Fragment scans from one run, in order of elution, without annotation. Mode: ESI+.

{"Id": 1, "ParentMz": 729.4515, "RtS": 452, "mz": [641.4355, 641.9348, 642.4399, 729.4427, 642.9557, 727.4536, 175.1343, 727.4003, 131.0697, 133.0822, 726.4343, 643.9402, 643.4328, 642.9194], "height": [999, 612, 227, 125, 119, 106, 101, 89, 78, 75, 70, 67, 63, 59]}

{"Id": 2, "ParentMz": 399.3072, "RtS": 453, "mz": [399.3074, 397.2282, 149.1322, 305.3192, 285.1830, 361.1975, 359.2205, 229.1212, 271.1355, 189.0777, 239.2388, 308.8795, 370.1727, 161.1314], "height": [999, 49, 47, 46, 46, 45, 41, 40, 40, 38, 38, 38, 38, 37]}

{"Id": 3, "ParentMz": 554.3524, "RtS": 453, "mz": [554.3528, 525.3479, 518.3391, 525.8532, 301.1408, 519.3422, 331.1753, 552.3491, 526.3439, 487.3005, 494.3162, 494.6610, 219.1545, 224.1325], "height": [999, 117, 67, 53, 52, 47, 44, 43, 42, 39, 37, 37, 35, 35]}

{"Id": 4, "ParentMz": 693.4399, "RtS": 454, "mz": [693.4394, 657.4280, 658.4325, 657.9351, 117.0916, 658.9310, 108.0842, 691.4242, 89.0617, 691.4618, 673.1545, 657.8414, 240.0882, 320.1502], "height": [999, 305, 136, 91, 91, 74, 57, 53, 49, 48, 47, 46, 45, 45]}

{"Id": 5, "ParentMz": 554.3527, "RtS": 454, "mz": [554.3511, 525.3519, 518.3410, 493.9836, 498.6635, 525.8460, 526.3497, 508.8207, 331.1743, 526.0764, 240.1220, 299.2533, 357.2299, 190.0437], "height": [999, 46, 35, 34, 34, 31, 29, 27, 25, 24, 22, 22, 22, 21]}

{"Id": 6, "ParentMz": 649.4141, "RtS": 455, "mz": [649.4132, 613.4010, 613.9011, 614.4079, 131.0681, 404.2319, 613.9636, 588.8915, 587.3729, 388.3320, 321.2109, 647.4460, 180.0711, 444.1951], "height": [999, 487, 346, 146, 90, 63, 63, 53, 48, 48, 46, 45, 43, 43]}

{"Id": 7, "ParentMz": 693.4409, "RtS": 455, "mz": [693.4395, 657.4318, 657.9321, 658.9378, 158.9642, 131.0679, 658.4210, 691.4621, 664.4294, 445.2683, 577.3848, 691.4167, 124.1451, 95.0869], "height": [999, 103, 94, 75, 62, 59, 45, 44, 43, 42, 42, 42, 41, 40]}

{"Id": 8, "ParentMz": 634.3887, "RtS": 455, "mz": [634.3933, 598.8759, 598.3806, 599.3815, 631.3716, 131.0705, 569.8751, 545.3518, 247.1500, 133.0876, 570.3510, 612.3539, 570.7736, 180.8883], "height": [999, 351, 248, 213, 131, 119, 89, 88, 80, 78, 74, 71, 70, 69]}

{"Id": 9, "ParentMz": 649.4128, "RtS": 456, "mz": [649.4124, 613.4046, 613.9019, 131.0702, 614.4072, 117.0930, 620.9047, 646.4192, 540.7822, 614.9120, 615.0034, 103.0819, 353.2246, 646.7576], "height": [999, 220, 178, 67, 67, 48, 46, 42, 39, 37, 34, 34, 34, 34]}

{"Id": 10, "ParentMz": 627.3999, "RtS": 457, "mz": [627.3976, 591.3889, 591.8895, 624.3734, 625.3821, 592.3928, 592.8845, 371.3094, 205.0908, 598.9168, 591.9637, 131.0672, 108.0862, 218.9396], "height": [999, 234, 215, 159, 77, 75, 66, 39, 38, 37, 36, 35, 34, 34]}

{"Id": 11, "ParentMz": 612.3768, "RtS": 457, "mz": [612.3755, 576.3630, 576.8663, 301.1404, 131.0726, 117.0873, 177.1143, 327.1802, 103.0423, 589.3431, 577.3666, 520.3197, 578.8856, 322.8759], "height": [999, 371, 208, 148, 105, 104, 103, 99, 88, 74, 71, 71, 71, 70]}

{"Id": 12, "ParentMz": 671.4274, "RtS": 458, "mz": [671.4266, 635.4113, 108.0844, 642.4252, 635.9173, 643.4199, 668.4025, 669.4180, 487.3320, 103.0386, 507.2781, 636.9465, 419.4007, 276.1079], "height": [999, 68, 67, 40, 35, 32, 32, 26, 25, 24, 24, 23, 23, 22]}

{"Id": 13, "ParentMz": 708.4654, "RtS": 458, "mz": [708.4653, 639.3987, 247.2099, 117.0919, 175.1301, 705.4382, 133.0844, 101.0956, 670.9395, 670.4380, 706.4522, 660.6907, 195.1115, 409.7431], "height": [999, 83, 59, 58, 56, 53, 51, 50, 41, 40, 39, 38, 36, 35]}

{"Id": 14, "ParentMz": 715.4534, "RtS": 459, "mz": [715.4523, 686.9390, 679.4406, 340.1998, 686.4363, 712.4269, 680.4188, 713.7962, 648.7372, 689.1561, 99.0829, 713.9184, 177.1185, 335.2971], "height": [999, 69, 48, 42, 41, 41, 40, 38, 37, 37, 36, 36, 36, 36]}

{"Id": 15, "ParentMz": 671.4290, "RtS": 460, "mz": [671.4300, 348.2887, 642.9316, 642.4223, 643.4294, 333.1588, 313.1996, 137.0946, 117.0927, 108.0872, 669.4019, 175.1277, 635.4133, 669.8703], "height": [999, 92, 54, 47, 44, 21, 20, 20, 19, 18, 18, 17, 17, 15]}

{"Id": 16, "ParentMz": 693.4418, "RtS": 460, "mz": [693.4443, 664.4360, 657.4053, 343.2288, 657.9572, 99.0949, 672.4189, 255.1561, 323.1989, 407.2409, 691.3749, 639.4001, 99.0811, 677.4758], "height": [999, 47, 32, 29, 28, 27, 27, 24, 24, 24, 23, 22, 21, 21]}

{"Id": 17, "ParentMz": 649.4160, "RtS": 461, "mz": [649.4163, 620.4128, 621.4216, 620.9121, 405.2075, 347.1674, 99.0831, 647.4512, 233.1730, 521.2971, 647.4133, 591.3935, 435.2555, 591.7143], "height": [999, 60, 31, 27, 27, 21, 21, 19, 17, 17, 16, 14, 13, 13]}

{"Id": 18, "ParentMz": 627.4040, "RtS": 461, "mz": [627.4029, 598.3991, 598.9028, 117.0933, 361.1809, 591.3934, 477.2650, 591.8979, 317.1750, 163.0962, 599.3945, 535.3170, 171.1031, 593.3426], "height": [999, 35, 21, 17, 17, 15, 15, 12, 11, 11, 10, 10, 10, 9]}

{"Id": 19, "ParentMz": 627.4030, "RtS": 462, "mz": [627.4030, 598.3948, 598.8990, 303.1421, 599.3926, 361.1880, 163.0956, 625.5850, 103.0386, 175.1341, 419.2263, 572.3937, 87.0411, 157.1191], "height": [999, 36, 34, 20, 14, 13, 11, 11, 10, 10, 10, 10, 9, 9]}

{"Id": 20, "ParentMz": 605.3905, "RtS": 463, "mz": [605.3892, 576.3831, 375.1969, 117.0892, 576.8840, 433.2400, 547.6872, 569.8723, 87.0409, 175.1339, 429.2829, 577.3828, 577.8904, 570.3752], "height": [999, 44, 27, 25, 24, 21, 21, 18, 16, 16, 14, 13, 13, 12]}

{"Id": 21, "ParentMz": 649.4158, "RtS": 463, "mz": [649.4167, 620.4138, 620.9141, 647.4477, 117.0895, 157.1222, 301.1351, 103.0372, 613.3990, 522.3100, 646.5934, 592.3931, 180.1065, 579.3808], "height": [999, 42, 41, 33, 27, 26, 21, 19, 19, 19, 19, 18, 18, 17]}

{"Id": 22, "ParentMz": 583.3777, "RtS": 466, "mz": [583.3749, 554.3717, 301.1393, 554.8719, 115.0746, 519.3010, 233.1766, 389.2474, 389.2142, 558.3583, 87.0453, 495.8500, 518.3456, 217.0938], "height": [999, 96, 74, 57, 52, 50, 50, 48, 47, 43, 39, 38, 38, 35]}

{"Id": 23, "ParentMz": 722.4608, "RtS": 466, "mz": [722.4592, 686.4475, 687.4574, 686.9583, 686.3981, 175.1298, 645.4602, 371.3063, 720.4203, 686.5857, 115.0779, 233.0805, 641.9548, 108.0865], "height": [999, 263, 144, 123, 111, 108, 99, 95, 88, 85, 82, 80, 80, 78]}

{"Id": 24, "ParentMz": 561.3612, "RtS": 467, "mz": [561.3628, 525.3454, 525.8539, 526.3538, 330.8853, 115.0742, 288.9259, 117.0897, 215.1416, 389.2579, 558.6946, 281.1750, 300.8862, 503.3211], "height": [999, 438, 337, 198, 163, 159, 147, 144, 131, 121, 117, 114, 114, 113]}

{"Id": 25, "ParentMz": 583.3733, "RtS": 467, "mz": [583.3740, 554.3722, 301.1452, 554.8703, 331.1791, 447.2862, 555.3719, 331.2181, 145.1271, 554.5106, 389.2468, 580.3500, 503.8243, 332.9818], "height": [999, 128, 50, 50, 43, 36, 35, 33, 32, 31, 30, 29, 28, 27]}

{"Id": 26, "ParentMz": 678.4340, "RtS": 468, "mz": [678.4303, 642.4203, 642.9166, 675.3998, 643.4297, 131.0698, 139.1078, 676.4216, 383.1627, 675.4537, 403.2374, 341.1461, 255.1603, 430.2783], "height": [999, 227, 106, 85, 74, 63, 47, 47, 44, 43, 42, 41, 40, 40]}

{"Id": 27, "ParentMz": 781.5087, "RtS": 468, "mz": [781.5078, 692.4616, 778.9990, 777.9892, 778.4904, 692.9708, 233.1717, 133.0876, 727.4400, 563.3840, 343.0396, 108.0842, 117.0921, 337.2030], "height": [999, 84, 75, 73, 61, 57, 54, 49, 49, 49, 46, 44, 44, 44]}

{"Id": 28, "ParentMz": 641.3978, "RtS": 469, "mz": [641.3988, 605.3827, 605.8935, 131.0722, 606.3900, 576.3747, 606.0532, 302.8842, 327.2294, 638.3917, 606.8873, 111.0221, 157.1064, 587.0415], "height": [999, 412, 382, 208, 146, 117, 104, 97, 95, 89, 84, 83, 83, 82]}

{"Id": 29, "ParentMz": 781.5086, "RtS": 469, "mz": [781.5078, 692.9617, 692.4625, 751.8217, 778.9784, 778.5009, 693.4736, 526.9106, 80.9496, 435.0125, 240.1279, 174.1607, 639.7186, 777.9858], "height": [999, 125, 82, 74, 68, 66, 65, 64, 61, 60, 58, 55, 54, 53]}

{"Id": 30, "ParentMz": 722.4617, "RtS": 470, "mz": [722.4575, 693.4645, 117.0917, 233.1769, 87.0439, 694.4553, 460.8014, 157.1214, 693.9513, 609.3374, 552.3027, 641.4004, 313.2013, 686.5368], "height": [999, 37, 36, 34, 28, 26, 25, 23, 21, 18, 18, 17, 17, 17]}

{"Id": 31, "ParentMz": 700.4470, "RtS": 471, "mz": [700.4470, 671.4441, 671.9465, 664.4298, 175.1297, 117.0908, 233.1804, 103.0375, 333.1518, 672.4479, 579.3396, 665.4413, 151.1514, 186.1231], "height": [999, 53, 37, 31, 31, 30, 27, 25, 24, 19, 17, 16, 16, 15]}

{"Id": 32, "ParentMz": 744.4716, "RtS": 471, "mz": [744.4712, 117.0884, 563.3704, 715.4667, 393.1940, 131.0701, 537.2802, 716.4729, 655.9757, 97.0666, 371.2325, 505.3249, 87.0432, 221.1482], "height": [999, 57, 55, 54, 52, 49, 47, 44, 43, 41, 41, 39, 38, 37]}

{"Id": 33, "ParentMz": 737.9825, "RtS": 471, "mz": [737.9857, 734.4507, 117.0921, 131.0678, 177.1088, 175.1339, 699.9358, 712.4172, 734.9399, 157.1388, 125.0593, 562.1902, 459.3606, 177.0532], "height": [999, 75, 47, 45, 41, 41, 39, 32, 32, 31, 31, 31, 30, 29]}

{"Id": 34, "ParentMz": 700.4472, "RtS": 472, "mz": [700.4481, 117.0904, 373.2324, 671.4451, 672.4487, 389.2520, 333.1534, 275.1098, 391.1938, 233.1724, 108.0821, 327.2288, 640.7542, 133.0861], "height": [999, 53, 35, 33, 22, 21, 20, 18, 17, 17, 16, 16, 16, 15]}

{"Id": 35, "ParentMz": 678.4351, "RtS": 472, "mz": [678.4344, 103.0376, 175.1311, 117.0908, 347.1673, 649.9320, 87.0464, 289.1254, 233.1747, 642.4193, 649.4327, 579.3339, 133.0830, 157.1211], "height": [999, 31, 23, 23, 20, 18, 18, 16, 15, 15, 14, 14, 14, 12]}

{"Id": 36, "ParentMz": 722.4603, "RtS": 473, "mz": [722.4603, 693.4562, 693.9603, 103.0416, 686.9354, 117.0908, 689.9229, 327.2207, 319.1341, 373.2315, 669.3841, 406.1688, 331.2087, 475.2941], "height": [999, 46, 45, 41, 31, 31, 29, 26, 26, 26, 24, 24, 23, 22]}

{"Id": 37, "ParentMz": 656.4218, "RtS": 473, "mz": [656.4216, 627.4115, 627.9172, 361.1819, 108.0843, 175.1318, 620.4086, 115.0740, 628.4184, 596.0524, 419.2238, 117.0896, 309.2273, 621.4014], "height": [999, 55, 32, 21, 20, 19, 18, 16, 15, 14, 14, 13, 13, 13]}

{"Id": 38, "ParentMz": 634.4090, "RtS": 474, "mz": [634.4081, 605.4053, 605.9033, 175.1293, 108.0870, 99.0810, 433.2424, 117.0877, 79.0649, 491.2814, 389.2483, 576.7213, 330.2487, 157.1222], "height": [999, 71, 43, 38, 28, 27, 22, 22, 22, 19, 17, 15, 15, 14]}

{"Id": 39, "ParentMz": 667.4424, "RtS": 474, "mz": [405.2072, 103.0382, 117.0903, 463.2480, 579.3319, 637.3763, 347.1668, 521.2879, 289.1232, 663.9221, 664.4178, 405.2479, 638.3769, 665.4109], "height": [999, 922, 891, 652, 630, 630, 553, 484, 432, 415, 410, 363, 341, 341]}

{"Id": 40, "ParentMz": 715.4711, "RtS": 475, "mz": [715.4696, 678.4406, 108.0822, 159.1365, 175.1291, 117.0900, 713.9438, 679.4366, 712.9466, 373.2281, 711.9362, 87.0489, 491.2757, 186.1261], "height": [999, 148, 97, 83, 71, 69, 61, 59, 59, 59, 58, 55, 54, 50]}

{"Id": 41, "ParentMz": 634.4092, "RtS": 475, "mz": [634.4085, 605.4036, 375.1982, 433.2408, 317.1557, 175.1317, 598.3976, 99.0795, 133.0900, 606.4051, 491.3029, 606.9022, 87.0446, 505.3483], "height": [999, 42, 21, 17, 17, 15, 14, 13, 13, 12, 12, 12, 11, 11]}

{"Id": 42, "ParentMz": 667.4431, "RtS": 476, "mz": [405.2087, 103.0376, 634.4055, 117.0911, 463.2482, 580.3318, 521.2927, 579.3334, 175.1302, 299.8970, 665.4029, 664.4653, 347.1700, 406.2094], "height": [999, 872, 814, 783, 742, 688, 648, 625, 553, 535, 495, 472, 464, 459]}

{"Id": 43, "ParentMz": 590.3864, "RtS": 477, "mz": [590.3873, 554.3762, 554.8780, 533.0140, 555.3755, 131.0737, 133.0858, 532.6813, 117.0884, 327.2383, 487.3180, 447.2932, 554.9520, 532.3282], "height": [999, 845, 607, 344, 230, 206, 143, 140, 135, 124, 118, 105, 96, 92]}

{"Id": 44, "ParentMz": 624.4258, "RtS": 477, "mz": [622.0330, 103.0402, 433.2484, 549.3300, 540.0109, 491.2861, 607.3741, 434.2437, 117.0931, 375.2039, 376.1993, 477.9953, 492.2838, 371.2391], "height": [999, 270, 266, 253, 228, 220, 196, 184, 165, 147, 140, 136, 135, 134]}

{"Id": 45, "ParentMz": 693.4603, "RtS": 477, "mz": [693.4597, 656.4264, 656.9307, 657.4290, 339.2285, 691.4542, 373.2382, 690.4385, 429.2810, 240.9197, 97.0676, 578.3794, 103.0756, 670.7694], "height": [999, 379, 301, 176, 169, 131, 117, 108, 105, 100, 91, 91, 89, 86]}

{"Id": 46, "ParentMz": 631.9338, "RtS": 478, "mz": [605.4147, 628.9323, 628.4280, 226.9582, 317.1562, 433.2398, 605.9076, 492.2885, 115.0771, 491.2906, 157.1221, 543.1985, 549.3311, 259.1247], "height": [999, 785, 756, 583, 483, 470, 462, 441, 437, 407, 403, 386, 386, 378]}

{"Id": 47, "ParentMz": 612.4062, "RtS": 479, "mz": [612.4048, 583.9080, 552.0330, 583.3976, 576.3856, 115.0768, 101.0591, 103.0413, 460.7957, 544.2642, 552.3641, 597.4131, 552.7066, 593.4111], "height": [999, 88, 87, 68, 63, 48, 47, 45, 43, 41, 40, 39, 38, 38]}

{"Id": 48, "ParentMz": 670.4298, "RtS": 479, "mz": [670.4312, 634.4160, 634.9236, 635.4139, 668.4213, 131.0715, 635.9385, 605.4073, 611.1006, 117.0937, 175.1333, 667.4077, 647.7092, 610.4079], "height": [999, 447, 402, 121, 106, 91, 90, 85, 85, 81, 77, 60, 57, 52]}

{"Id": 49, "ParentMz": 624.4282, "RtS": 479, "mz": [622.0390, 590.3891, 540.0161, 491.2872, 433.2447, 549.3377, 554.3994, 393.9671, 541.0145, 456.0024, 375.2037, 103.0387, 607.3727, 117.0953], "height": [999, 125, 119, 118, 97, 95, 75, 73, 72, 71, 71, 67, 66, 65]}

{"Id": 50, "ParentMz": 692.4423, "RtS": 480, "mz": [692.4438, 656.4344, 656.9313, 657.4310, 689.9410, 339.2221, 361.1921, 333.1678, 690.4420, 644.0817, 507.2745, 199.0245, 635.0774, 345.3246], "height": [999, 422, 381, 167, 162, 149, 146, 141, 135, 110, 102, 101, 100, 97]}

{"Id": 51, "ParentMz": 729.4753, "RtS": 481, "mz": [729.4734, 693.4623, 700.4764, 117.0893, 157.1232, 693.9584, 488.3227, 701.4771, 679.1610, 669.4174, 179.0975, 568.3253, 131.0786, 335.0771], "height": [999, 105, 88, 56, 51, 51, 46, 43, 38, 37, 35, 35, 35, 35]}

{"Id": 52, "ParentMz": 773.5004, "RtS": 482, "mz": [773.5007, 745.0046, 313.2004, 745.4922, 117.0913, 744.4902, 737.9944, 737.9424, 740.4751, 751.5409, 771.4835, 421.2052, 331.2277, 371.3972], "height": [999, 41, 34, 31, 31, 30, 30, 29, 29, 28, 28, 27, 26, 25]}

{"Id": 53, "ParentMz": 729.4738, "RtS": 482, "mz": [729.4734, 700.4732, 117.0906, 108.0863, 175.1352, 700.9703, 101.0956, 624.3781, 722.6048, 449.2514, 693.4513, 176.1436, 233.1711, 651.0782], "height": [999, 59, 46, 35, 31, 23, 22, 21, 21, 20, 20, 18, 18, 17]}

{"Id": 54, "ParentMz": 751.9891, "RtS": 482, "mz": [751.9906, 117.0901, 722.9802, 99.0796, 325.2132, 722.4886, 175.1329, 749.4816, 667.4130, 748.4778, 750.4479, 255.1607, 697.4434, 233.1802], "height": [999, 57, 42, 41, 40, 32, 30, 27, 26, 25, 25, 24, 24, 23]}

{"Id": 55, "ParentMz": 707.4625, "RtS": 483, "mz": [707.4600, 678.9647, 695.4236, 117.0911, 679.0118, 671.9560, 705.4542, 325.2003, 314.2040, 377.1729, 233.1751, 671.4335, 99.0856, 670.9805], "height": [999, 86, 45, 41, 39, 36, 35, 34, 34, 33, 33, 30, 28, 27]}

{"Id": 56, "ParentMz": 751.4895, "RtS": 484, "mz": [751.4876, 175.1330, 722.4956, 722.9893, 117.0938, 103.0385, 610.3506, 487.3136, 445.2795, 749.4957, 319.1345, 349.1813, 749.9739, 337.2061], "height": [999, 49, 36, 35, 31, 27, 20, 20, 19, 18, 18, 18, 17, 17]}

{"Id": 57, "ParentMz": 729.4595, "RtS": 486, "mz": [729.4589, 700.9575, 117.0879, 700.4548, 449.2241, 108.0835, 133.0836, 623.3632, 389.2324, 479.2745, 313.1932, 131.0640, 363.1828, 157.1196], "height": [999, 37, 36, 27, 24, 21, 17, 17, 17, 16, 16, 15, 15, 14]}

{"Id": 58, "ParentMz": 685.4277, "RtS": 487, "mz": [685.4265, 175.1294, 303.1306, 656.4268, 117.0887, 657.4291, 656.9296, 233.1695, 630.3897, 361.1745, 108.0825, 419.2170, 147.0616, 447.2747], "height": [999, 19, 17, 17, 16, 14, 14, 14, 13, 12, 12, 12, 10, 10]}

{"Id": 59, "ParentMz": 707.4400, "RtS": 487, "mz": [707.4401, 678.4344, 678.9389, 579.3093, 186.1204, 115.0726, 103.0372, 347.1586, 331.2016, 117.0868, 521.2805, 705.4360, 157.1184, 405.1999], "height": [999, 33, 31, 17, 17, 15, 15, 14, 14, 13, 13, 13, 13, 13]}

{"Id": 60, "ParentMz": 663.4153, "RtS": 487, "mz": [663.4141, 634.4070, 108.0822, 661.4426, 635.4099, 634.9073, 433.2307, 87.0408, 601.7218, 375.1930, 549.3105, 376.1994, 358.1769, 103.0372], "height": [999, 45, 37, 25, 25, 17, 16, 16, 16, 14, 12, 12, 12, 12]}

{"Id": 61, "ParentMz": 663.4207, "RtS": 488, "mz": [663.4200, 634.4147, 634.9152, 375.1935, 433.2395, 117.0891, 607.3511, 447.2753, 612.9136, 608.3557, 313.1949, 103.0357, 491.2802, 278.1830], "height": [999, 62, 27, 18, 16, 16, 14, 13, 12, 12, 10, 10, 10, 10]}

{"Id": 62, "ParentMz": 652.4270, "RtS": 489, "mz": [433.2348, 375.1910, 491.2763, 103.0381, 596.3762, 175.1309, 161.0792, 549.3189, 607.3560, 376.2049, 550.3193, 300.1452, 492.2830, 255.1538], "height": [999, 813, 806, 710, 589, 547, 491, 489, 408, 384, 347, 342, 338, 293]}

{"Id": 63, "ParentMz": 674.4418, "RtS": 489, "mz": [477.2582, 103.0376, 175.1293, 651.3980, 536.3101, 593.3477, 117.0954, 615.7117, 419.2184, 594.3404, 361.1763, 535.3043, 672.9232, 331.1997], "height": [999, 827, 767, 608, 568, 551, 531, 511, 491, 461, 458, 422, 392, 382]}

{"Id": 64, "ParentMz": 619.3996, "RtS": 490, "mz": [619.3978, 583.3880, 583.8926, 584.3848, 540.0042, 351.9639, 558.0102, 233.1701, 455.9833, 617.3632, 477.9911, 117.0868, 289.9430, 331.2051], "height": [999, 467, 422, 237, 225, 166, 153, 120, 120, 117, 113, 112, 111, 111]}

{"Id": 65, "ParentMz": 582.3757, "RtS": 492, "mz": [582.3754, 527.6776, 117.0938, 580.0371, 375.7048, 580.3542, 389.2546, 570.7786, 133.0860, 390.3563, 447.2867, 579.6721, 331.2102, 433.2859], "height": [999, 224, 216, 202, 173, 167, 158, 138, 136, 130, 130, 127, 123, 123]}

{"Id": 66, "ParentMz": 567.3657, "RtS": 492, "mz": [567.3656, 437.2362, 433.2628, 565.3583, 331.2041, 505.3321, 512.6622, 468.2690, 108.0842, 115.0761, 404.2581, 399.7124, 393.2146, 438.2779], "height": [999, 151, 132, 124, 120, 119, 115, 110, 107, 107, 101, 98, 96, 96]}

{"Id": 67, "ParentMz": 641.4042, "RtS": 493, "mz": [641.4055, 612.9022, 612.4052, 586.3710, 389.2076, 331.1654, 581.3648, 613.3928, 273.1707, 175.1347, 505.2879, 586.0387, 117.0890, 581.7056], "height": [999, 75, 56, 33, 29, 28, 25, 23, 22, 20, 20, 18, 18, 18]}

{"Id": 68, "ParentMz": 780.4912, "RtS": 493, "mz": [780.4893, 108.0830, 117.0883, 233.1667, 778.4805, 551.3003, 291.2079, 151.0670, 609.3337, 549.3546, 373.2402, 87.0474, 157.0990, 324.9538], "height": [999, 99, 47, 35, 31, 30, 24, 24, 23, 22, 21, 21, 20, 20]}

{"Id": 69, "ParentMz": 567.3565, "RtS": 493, "mz": [567.3522, 226.9459, 447.2910, 103.0384, 158.9620, 360.2172, 389.2455, 565.6740, 91.0543, 158.9030, 501.7564, 322.1968, 339.2117, 115.0732], "height": [999, 257, 152, 131, 127, 127, 114, 111, 109, 107, 107, 106, 106, 104]}

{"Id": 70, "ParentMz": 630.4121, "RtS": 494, "mz": [447.2476, 389.2042, 621.3790, 505.2906, 448.2541, 117.0895, 117.0547, 563.3307, 89.0612, 506.2932, 561.3169, 621.4290, 389.2472, 504.3246], "height": [999, 876, 738, 654, 596, 588, 581, 549, 490, 480, 480, 432, 429, 421]}

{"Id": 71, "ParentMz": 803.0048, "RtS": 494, "mz": [803.0057, 175.1300, 117.0875, 774.0063, 247.0896, 421.2006, 801.4192, 320.8565, 653.3683, 393.2062, 505.3226, 769.4522, 429.2596, 115.0742], "height": [999, 80, 63, 55, 50, 40, 40, 39, 37, 36, 35, 35, 33, 31]}

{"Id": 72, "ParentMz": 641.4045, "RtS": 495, "mz": [641.4042, 612.8984, 612.4012, 117.0529, 613.4096, 175.1307, 574.8719, 574.3751, 331.1707, 581.7018, 389.2073, 580.7000, 639.3474, 583.4066], "height": [999, 90, 73, 24, 24, 23, 21, 21, 20, 20, 19, 18, 17, 17]}

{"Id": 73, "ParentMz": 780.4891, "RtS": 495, "mz": [780.4860, 751.4918, 103.0361, 108.0823, 777.5249, 747.4588, 371.2493, 175.1305, 87.0418, 255.1475, 207.1192, 319.1282, 447.2827, 717.3718], "height": [999, 37, 26, 26, 23, 22, 20, 19, 18, 17, 16, 15, 15, 15]}

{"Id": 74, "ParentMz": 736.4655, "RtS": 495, "mz": [736.4629, 117.0891, 157.1190, 233.1746, 87.0428, 707.4734, 137.1009, 103.0349, 700.4467, 389.2446, 733.9308, 405.2020, 707.9733, 675.0986], "height": [999, 36, 32, 28, 28, 27, 22, 22, 21, 19, 19, 19, 19, 19]}

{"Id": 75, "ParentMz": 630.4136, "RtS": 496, "mz": [447.2457, 505.2859, 447.2867, 621.3746, 117.0518, 419.2462, 572.0181, 437.2399, 331.1594, 117.0892, 506.3079, 157.1204, 371.1962, 390.2484], "height": [999, 983, 905, 865, 849, 797, 621, 611, 590, 564, 564, 538, 497, 492]}

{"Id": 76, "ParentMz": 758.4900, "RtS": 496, "mz": [758.4891, 389.2500, 175.1340, 729.9905, 739.4398, 186.1261, 157.1041, 391.1939, 108.0873, 117.0898, 87.0460, 681.4220, 725.9504, 131.0720], "height": [999, 26, 23, 23, 21, 19, 17, 16, 15, 14, 13, 13, 13, 12]}

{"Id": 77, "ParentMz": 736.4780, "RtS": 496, "mz": [736.4768, 117.0929, 707.4684, 87.0452, 447.2956, 108.0857, 347.1680, 405.2109, 233.1715, 734.4650, 186.1189, 103.0402, 239.1496, 329.1548], "height": [999, 29, 27, 17, 17, 17, 16, 16, 16, 12, 12, 11, 11, 10]}

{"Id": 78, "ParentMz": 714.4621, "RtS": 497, "mz": [714.4633, 175.1326, 712.4265, 117.0889, 233.1773, 685.4476, 137.1023, 419.2264, 712.9493, 173.1166, 535.3058, 685.9577, 163.0980, 157.1207], "height": [999, 46, 25, 25, 22, 22, 18, 17, 17, 16, 16, 15, 15, 14]}

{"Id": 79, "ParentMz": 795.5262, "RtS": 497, "mz": [795.5247, 758.4918, 791.9855, 233.1743, 792.4844, 758.9919, 117.0920, 760.0869, 759.4924, 240.9196, 577.3514, 792.1794, 775.7982, 794.0085], "height": [999, 58, 54, 37, 34, 33, 32, 31, 28, 27, 27, 26, 26, 26]}

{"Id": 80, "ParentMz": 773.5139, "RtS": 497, "mz": [773.5117, 736.4728, 653.4158, 770.4945, 770.9641, 283.1789, 769.4819, 421.2379, 711.4414, 180.0906, 447.2948, 371.2367, 89.0580, 157.1198], "height": [999, 29, 29, 26, 22, 20, 20, 20, 20, 18, 17, 17, 17, 17]}

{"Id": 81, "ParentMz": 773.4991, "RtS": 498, "mz": [773.4985, 770.4675, 771.9779, 736.4689, 769.9655, 736.9525, 743.4739, 115.0760, 319.1286, 767.9825, 769.4756, 771.4865, 226.9517, 495.2545], "height": [999, 48, 28, 27, 27, 25, 25, 24, 22, 22, 22, 21, 20, 19]}

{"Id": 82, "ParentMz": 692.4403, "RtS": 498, "mz": [692.4391, 233.1675, 663.9360, 663.4249, 664.4352, 226.9441, 117.0880, 689.0969, 87.0428, 317.1511, 175.1305, 689.0603, 375.1940, 635.0671], "height": [999, 38, 37, 32, 30, 28, 28, 27, 24, 23, 22, 21, 21, 20]}

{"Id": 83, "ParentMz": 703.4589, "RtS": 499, "mz": [419.2191, 103.0355, 651.3809, 117.0886, 175.1305, 477.2522, 593.3400, 157.1196, 700.4437, 420.2247, 535.3027, 361.1763, 115.0764, 701.4675], "height": [999, 925, 913, 909, 897, 782, 659, 591, 575, 566, 566, 517, 421, 405]}

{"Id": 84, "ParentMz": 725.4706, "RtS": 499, "mz": [117.0882, 637.3640, 723.4554, 103.0355, 579.3323, 405.2011, 722.4382, 521.2848, 692.9368, 723.7896, 233.1689, 692.4230, 695.4116, 331.2031], "height": [999, 600, 562, 550, 472, 466, 432, 420, 389, 380, 345, 341, 341, 309]}

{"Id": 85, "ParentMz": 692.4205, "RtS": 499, "mz": [692.4186, 663.4204, 663.9156, 175.1275, 108.0807, 635.3870, 433.2233, 233.1643, 664.4144, 389.2278, 103.0342, 157.1146, 79.0613, 689.7425], "height": [999, 27, 27, 24, 20, 18, 17, 16, 15, 15, 14, 13, 13, 13]}

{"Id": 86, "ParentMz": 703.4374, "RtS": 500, "mz": [447.2781, 117.0849, 700.4095, 536.2865, 651.3582, 205.0987, 535.2899, 593.3230, 419.2052, 115.0714, 103.0349, 420.2052, 652.3669, 101.0908], "height": [999, 993, 950, 622, 584, 564, 558, 541, 512, 449, 432, 423, 417, 397]}

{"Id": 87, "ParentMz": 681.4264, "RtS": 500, "mz": [665.3776, 433.2203, 103.0339, 491.2610, 375.1820, 313.1873, 175.1218, 233.1600, 678.4206, 620.7060, 492.2669, 620.0371, 117.0869, 607.3431], "height": [999, 861, 829, 735, 700, 652, 402, 393, 388, 370, 340, 338, 333, 331]}

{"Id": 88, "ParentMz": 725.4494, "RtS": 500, "mz": [692.9172, 723.7547, 692.4098, 722.9243, 103.0342, 723.4279, 117.0862, 186.1161, 693.4161, 405.1880, 721.9240, 115.0714, 505.2985, 447.2680], "height": [999, 900, 704, 658, 554, 531, 501, 417, 417, 356, 310, 308, 287, 274]}

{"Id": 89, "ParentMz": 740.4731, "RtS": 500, "mz": [736.9436, 737.4438, 737.9473, 736.4360, 738.4395, 117.0880, 131.0652, 215.1575, 708.4458, 99.0722, 707.9282, 175.1273, 331.1924, 403.2084], "height": [999, 608, 345, 254, 253, 150, 128, 123, 119, 106, 102, 101, 101, 94]}

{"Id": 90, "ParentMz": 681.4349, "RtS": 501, "mz": [665.3819, 433.2261, 607.3465, 491.2653, 161.0747, 549.3066, 679.4070, 492.2674, 375.1872, 679.7513, 678.9194, 103.0352, 608.3507, 115.0712], "height": [999, 959, 954, 934, 863, 686, 573, 517, 490, 482, 479, 454, 444, 434]}

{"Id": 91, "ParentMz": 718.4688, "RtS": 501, "mz": [715.4424, 714.9412, 715.9434, 716.4435, 685.9351, 714.4406, 686.4374, 331.1985, 449.2551, 507.2921, 566.3387, 131.0630, 659.7462, 175.1257], "height": [999, 708, 385, 282, 155, 126, 111, 92, 87, 86, 84, 82, 76, 75]}

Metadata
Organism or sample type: Mus musculus
MS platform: maXis
Material: feces
Time: day after treatment: d14
Treatment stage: Post-treatment
Method: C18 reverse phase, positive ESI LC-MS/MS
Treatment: pHMO in drinking water
Keywords: Metabolomics
